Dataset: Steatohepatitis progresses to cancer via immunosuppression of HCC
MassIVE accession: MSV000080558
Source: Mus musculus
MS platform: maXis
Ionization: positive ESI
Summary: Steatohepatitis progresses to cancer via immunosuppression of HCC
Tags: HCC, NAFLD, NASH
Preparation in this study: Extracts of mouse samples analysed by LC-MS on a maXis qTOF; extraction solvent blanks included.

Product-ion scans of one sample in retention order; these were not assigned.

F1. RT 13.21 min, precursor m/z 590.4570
m/e | abundance
--- | ---
590.4593 | 1.00
574.4244 | 0.18
577.4545 | 0.10
202.1244 | 0.08
587.5424 | 0.08
350.1745 | 0.07
142.9335 | 0.06
587.4888 | 0.06
588.5448 | 0.06
575.4260 | 0.06
183.2162 | 0.06
203.1238 | 0.05
194.0115 | 0.05
588.3818 | 0.05
108.0871 | 0.04
303.2394 | 0.04
309.3276 | 0.04
137.1383 | 0.04

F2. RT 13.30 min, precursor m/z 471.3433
m/e | abundance
--- | ---
471.3432 | 1.00
469.3709 | 0.16
104.9925 | 0.10
299.2564 | 0.08
147.0792 | 0.07
468.4058 | 0.07
161.0266 | 0.06
302.8222 | 0.06
330.1523 | 0.06
200.1501 | 0.06
203.8407 | 0.06
354.8093 | 0.06
102.0714 | 0.05
205.8253 | 0.05
307.1165 | 0.05
468.3652 | 0.05
118.9977 | 0.04
403.1857 | 0.04

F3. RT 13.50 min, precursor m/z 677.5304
m/e | abundance
--- | ---
677.5318 | 1.00
675.5287 | 0.06
674.5722 | 0.06
339.2425 | 0.06
429.3665 | 0.03
622.5533 | 0.03
228.1849 | 0.03
310.8436 | 0.03
95.0502 | 0.03
282.2769 | 0.03
361.2591 | 0.03
101.0702 | 0.03
452.3637 | 0.03
617.4703 | 0.03
661.5100 | 0.03
675.5838 | 0.03
380.1019 | 0.03
409.4043 | 0.03

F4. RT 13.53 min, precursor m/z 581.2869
m/e | abundance
--- | ---
452.3611 | 1.00
581.2916 | 0.74
453.3692 | 0.42
164.9216 | 0.16
454.3675 | 0.11
303.2368 | 0.11
301.2105 | 0.09
262.2510 | 0.08
175.9821 | 0.08
227.1000 | 0.08
242.1547 | 0.08
579.4633 | 0.07
452.2886 | 0.06
578.4285 | 0.06
489.3666 | 0.06
142.9405 | 0.06
579.3167 | 0.06
178.1057 | 0.05

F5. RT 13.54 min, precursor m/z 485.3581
m/e | abundance
--- | ---
485.3530 | 1.00
119.0096 | 0.28
430.3855 | 0.13
148.9397 | 0.09
482.3004 | 0.07
104.9894 | 0.07
175.0315 | 0.06
467.3785 | 0.06
223.0939 | 0.06
481.2461 | 0.05
483.2276 | 0.05
441.2941 | 0.05
411.3158 | 0.04
284.8278 | 0.04
165.0885 | 0.04
482.3553 | 0.04
482.5750 | 0.04
483.2947 | 0.04

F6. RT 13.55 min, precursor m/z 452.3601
m/e | abundance
--- | ---
452.3643 | 1.00
187.0346 | 0.11
216.9350 | 0.07
408.8962 | 0.07
124.0910 | 0.07
186.0625 | 0.07
187.0648 | 0.07
342.7729 | 0.06
323.1458 | 0.05
223.0697 | 0.05

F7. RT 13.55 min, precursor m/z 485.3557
m/e | abundance
--- | ---
485.3539 | 1.00
119.0079 | 0.15
76.0454 | 0.10
165.0939 | 0.07
411.3232 | 0.07
164.0857 | 0.06
422.7992 | 0.06
409.4724 | 0.05
482.2261 | 0.04
148.9299 | 0.04
481.2432 | 0.03

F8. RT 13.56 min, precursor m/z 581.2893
m/e | abundance
--- | ---
452.3665 | 1.00
453.3671 | 0.57
581.2892 | 0.51
164.9216 | 0.25
578.4397 | 0.16
186.0664 | 0.14
300.2812 | 0.11
579.4575 | 0.11
301.2141 | 0.11
579.5184 | 0.11
444.2660 | 0.09
454.3737 | 0.09
453.2250 | 0.08
578.4759 | 0.08
278.2163 | 0.08
142.9338 | 0.07
194.0649 | 0.06
158.9668 | 0.06

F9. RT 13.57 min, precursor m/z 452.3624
m/e | abundance
--- | ---
452.3614 | 1.00
186.0542 | 0.11
388.1241 | 0.11
218.1371 | 0.10
369.0082 | 0.09
226.0654 | 0.09
285.1666 | 0.09
449.3855 | 0.09
321.1286 | 0.08
413.2266 | 0.07
450.0217 | 0.06
450.2806 | 0.06
280.1232 | 0.06
349.2462 | 0.06
286.7079 | 0.05

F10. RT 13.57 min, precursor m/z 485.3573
m/e | abundance
--- | ---
485.3555 | 1.00
119.0085 | 0.34
418.7456 | 0.13
149.8242 | 0.12
315.2399 | 0.11
163.1205 | 0.10
190.0650 | 0.10
482.3009 | 0.10
104.9954 | 0.09
332.2596 | 0.08
443.2655 | 0.08
483.3123 | 0.08
483.3638 | 0.08
483.4068 | 0.08
317.1750 | 0.06
334.8024 | 0.06
411.3073 | 0.06
483.1528 | 0.06

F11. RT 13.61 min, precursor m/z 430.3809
m/e | abundance
--- | ---
430.3808 | 1.00
165.0932 | 0.58
149.0937 | 0.21
166.0947 | 0.20
163.1163 | 0.18
173.1327 | 0.17
189.1278 | 0.11
200.1226 | 0.11
428.3663 | 0.11
97.1000 | 0.09
219.1425 | 0.09
259.1733 | 0.09
309.2119 | 0.09
136.0891 | 0.08
289.2004 | 0.08
206.1170 | 0.08
138.9785 | 0.08
174.1004 | 0.07

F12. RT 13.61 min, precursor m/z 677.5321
m/e | abundance
--- | ---
677.5300 | 1.00
675.5618 | 0.08
675.8566 | 0.07
206.1315 | 0.06
674.5056 | 0.05
373.2680 | 0.05
674.5596 | 0.05
451.3755 | 0.05
673.6617 | 0.05
411.6901 | 0.05
251.1639 | 0.04
345.1848 | 0.04
631.4076 | 0.04
339.2570 | 0.04
101.0703 | 0.04
585.4064 | 0.04
119.0850 | 0.04
236.2445 | 0.04

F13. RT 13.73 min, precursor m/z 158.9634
m/e | abundance
--- | ---
90.9749 | 1.00
147.0815 | 0.10
91.9809 | 0.08

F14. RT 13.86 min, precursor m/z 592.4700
m/e | abundance
--- | ---
592.4723 | 1.00
576.4391 | 0.61
590.4737 | 0.36
577.4362 | 0.24
202.1208 | 0.19
203.1263 | 0.13
578.4503 | 0.11
548.4145 | 0.10
589.5422 | 0.09
189.1157 | 0.09
217.1495 | 0.07
564.4266 | 0.07
590.4123 | 0.07
549.4042 | 0.06
310.1523 | 0.05
119.9921 | 0.05
533.4294 | 0.05
228.0676 | 0.04

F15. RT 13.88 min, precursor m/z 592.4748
m/e | abundance
--- | ---
592.4741 | 1.00
576.4410 | 0.34
590.4700 | 0.23
577.4368 | 0.12
548.4202 | 0.07
216.1370 | 0.06
589.3898 | 0.04
202.1224 | 0.03
253.8425 | 0.03
385.1904 | 0.02
576.8043 | 0.02
589.5432 | 0.02
308.1686 | 0.02
147.1146 | 0.02
240.1351 | 0.02
242.0983 | 0.02
109.0854 | 0.02
189.0920 | 0.02

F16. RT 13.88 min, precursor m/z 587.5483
m/e | abundance
--- | ---
587.5441 | 1.00
576.4428 | 0.93
577.4454 | 0.36
548.4142 | 0.13
584.4673 | 0.12
216.1390 | 0.12
585.4832 | 0.11
294.1152 | 0.10
298.3151 | 0.10
353.0972 | 0.10
428.6619 | 0.10
523.4496 | 0.09
305.0472 | 0.08
185.8896 | 0.08
189.1102 | 0.08
584.5864 | 0.08
158.9659 | 0.08
277.1533 | 0.08

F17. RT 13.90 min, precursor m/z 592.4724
m/e | abundance
--- | ---
592.4741 | 1.00
576.4405 | 0.34
590.4716 | 0.18
577.4541 | 0.11
202.1242 | 0.08
203.1266 | 0.05
188.1075 | 0.05
217.1478 | 0.04
589.5464 | 0.04
548.4187 | 0.04
310.3095 | 0.03
393.1972 | 0.03
174.0901 | 0.03
549.4124 | 0.03
589.4959 | 0.03
589.4399 | 0.03
564.4395 | 0.03
428.3966 | 0.03

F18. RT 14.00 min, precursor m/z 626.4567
m/e | abundance
--- | ---
626.4576 | 1.00
474.2838 | 0.15
158.9641 | 0.14
263.1866 | 0.12
419.1052 | 0.11
237.0856 | 0.11
282.2761 | 0.11
322.1508 | 0.11
610.4105 | 0.10
280.0762 | 0.10
350.1909 | 0.10
610.2325 | 0.10
623.5660 | 0.10
285.0055 | 0.09
336.1737 | 0.09
589.4576 | 0.09
624.7402 | 0.09
175.1335 | 0.09

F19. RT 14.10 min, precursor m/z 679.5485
m/e | abundance
--- | ---
679.5489 | 1.00
175.0396 | 0.02
612.5298 | 0.02
599.6683 | 0.02
665.6269 | 0.02
340.2491 | 0.02
330.2515 | 0.01
363.2857 | 0.01
353.2737 | 0.01
677.4194 | 0.01
677.5808 | 0.01
659.0140 | 0.01
481.3715 | 0.01
563.3325 | 0.01
480.3530 | 0.01
512.2792 | 0.01
608.4642 | 0.01
677.4929 | 0.01

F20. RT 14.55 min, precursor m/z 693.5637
m/e | abundance
--- | ---
693.5606 | 1.00
353.2725 | 0.03
354.2737 | 0.01
691.6284 | 0.01
226.9508 | 0.01
422.8787 | 0.01
488.8658 | 0.01
313.1375 | 0.01
90.9763 | 0.01
668.4741 | 0.01
690.2253 | 0.01
691.4588 | 0.01
352.8087 | 0.01
575.0176 | 0.01
385.9062 | 0.01
475.7591 | 0.01
176.0647 | 0.01
284.8197 | 0.01

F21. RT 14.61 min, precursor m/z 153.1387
m/e | abundance
--- | ---
153.1408 | 1.00
152.1168 | 0.22
153.1040 | 0.21
152.1013 | 0.11
152.0762 | 0.07

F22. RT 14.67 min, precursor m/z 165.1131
m/e | abundance
--- | ---
165.1154 | 1.00
124.0860 | 0.67
148.0868 | 0.27
119.9733 | 0.21
138.9814 | 0.09
133.9717 | 0.09
107.0590 | 0.08
149.0774 | 0.07
136.0853 | 0.07
137.9625 | 0.04

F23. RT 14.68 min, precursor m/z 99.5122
m/e | abundance
--- | ---
97.0101 | 1.00
88.0045 | 0.63
98.0087 | 0.18
89.0027 | 0.08
97.1161 | 0.06
78.9989 | 0.05
87.9825 | 0.05
88.1059 | 0.05

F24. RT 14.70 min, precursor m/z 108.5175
m/e | abundance
--- | ---
98.0108 | 1.00
106.0150 | 0.74
97.0098 | 0.62
96.0101 | 0.57
88.0046 | 0.39
105.0104 | 0.28
107.0172 | 0.21
97.9495 | 0.14
87.0027 | 0.14
74.9342 | 0.12
78.0141 | 0.10

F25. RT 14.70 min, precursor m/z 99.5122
m/e | abundance
--- | ---
97.0095 | 1.00
88.0041 | 0.33
98.0057 | 0.05
87.0033 | 0.05
96.0074 | 0.04

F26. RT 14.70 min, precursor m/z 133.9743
m/e | abundance
--- | ---
115.9626 | 1.00
133.9755 | 0.98
74.9374 | 0.23
116.9732 | 0.12
102.0158 | 0.12
122.9642 | 0.11
119.0396 | 0.10
102.9436 | 0.10
126.9670 | 0.10
92.9476 | 0.08
99.0046 | 0.08
110.9071 | 0.08
101.0099 | 0.07
117.9579 | 0.07
96.9379 | 0.06
100.0075 | 0.06
76.9327 | 0.06
125.9599 | 0.05

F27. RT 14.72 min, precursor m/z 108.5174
m/e | abundance
--- | ---
98.0125 | 1.00
87.0040 | 0.43
86.0090 | 0.29
96.0075 | 0.29
107.0137 | 0.26
97.0084 | 0.22
106.0161 | 0.22
88.0042 | 0.14
88.9916 | 0.12
95.0116 | 0.11
93.0000 | 0.10
104.0375 | 0.10
78.0011 | 0.09

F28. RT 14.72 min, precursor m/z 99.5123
m/e | abundance
--- | ---
97.0096 | 1.00
88.0039 | 0.34
87.0025 | 0.21
96.0090 | 0.18
98.0069 | 0.04

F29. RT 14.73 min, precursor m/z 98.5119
m/e | abundance
--- | ---
87.0039 | 1.00
96.0094 | 0.80
97.0087 | 0.27
77.9984 | 0.16
88.0030 | 0.08
86.0066 | 0.06

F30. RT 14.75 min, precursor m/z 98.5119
m/e | abundance
--- | ---
96.0093 | 1.00
87.0039 | 0.98
95.0113 | 0.10
97.0092 | 0.10
77.9986 | 0.09
86.0074 | 0.05

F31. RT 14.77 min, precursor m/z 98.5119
m/e | abundance
--- | ---
87.0040 | 1.00
96.0092 | 0.95
95.0118 | 0.11
77.9994 | 0.10
86.0069 | 0.07

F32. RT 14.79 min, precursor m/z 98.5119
m/e | abundance
--- | ---
87.0040 | 1.00
96.0091 | 0.97
77.9986 | 0.09
86.0067 | 0.08
97.0096 | 0.06
95.0128 | 0.05

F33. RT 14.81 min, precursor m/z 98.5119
m/e | abundance
--- | ---
87.0039 | 1.00
96.0091 | 0.81
86.0067 | 0.08
77.9982 | 0.07
97.0104 | 0.06
88.0055 | 0.04

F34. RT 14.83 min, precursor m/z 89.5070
m/e | abundance
--- | ---
87.0039 | 1.00
86.0061 | 0.13
77.9994 | 0.09

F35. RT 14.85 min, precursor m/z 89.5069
m/e | abundance
--- | ---
87.0039 | 1.00
86.0067 | 0.10
77.9987 | 0.10

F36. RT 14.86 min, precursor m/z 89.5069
m/e | abundance
--- | ---
87.0037 | 1.00
86.0062 | 0.10
77.9989 | 0.08

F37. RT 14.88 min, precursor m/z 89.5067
m/e | abundance
--- | ---
87.0042 | 1.00
86.0059 | 0.08
77.9994 | 0.08

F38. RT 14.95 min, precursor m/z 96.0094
m/e | abundance
--- | ---
87.0042 | 1.00
86.0063 | 0.60
90.9497 | 0.13
94.0671 | 0.08
96.0102 | 0.07
76.9905 | 0.06
88.0060 | 0.05

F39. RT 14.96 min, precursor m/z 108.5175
m/e | abundance
--- | ---
87.0046 | 1.00
96.0097 | 0.52
99.9475 | 0.26
86.0060 | 0.11
90.9488 | 0.10
77.9983 | 0.06
105.0139 | 0.05
95.0122 | 0.04
97.9503 | 0.04

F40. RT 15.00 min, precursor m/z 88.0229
m/e | abundance
--- | ---
78.0000 | 1.00
86.0069 | 0.68
86.0661 | 0.41

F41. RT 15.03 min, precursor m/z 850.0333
m/e | abundance
--- | ---
808.0001 | 1.00
563.9705 | 0.29
675.9768 | 0.28
808.9853 | 0.22
543.9584 | 0.17
807.9144 | 0.13
655.9710 | 0.13
411.9608 | 0.09
451.9568 | 0.09
790.2410 | 0.09
781.7249 | 0.09
335.8888 | 0.08
207.0336 | 0.08
746.2869 | 0.08
564.9791 | 0.07
571.7950 | 0.07
702.5939 | 0.07
314.1186 | 0.07
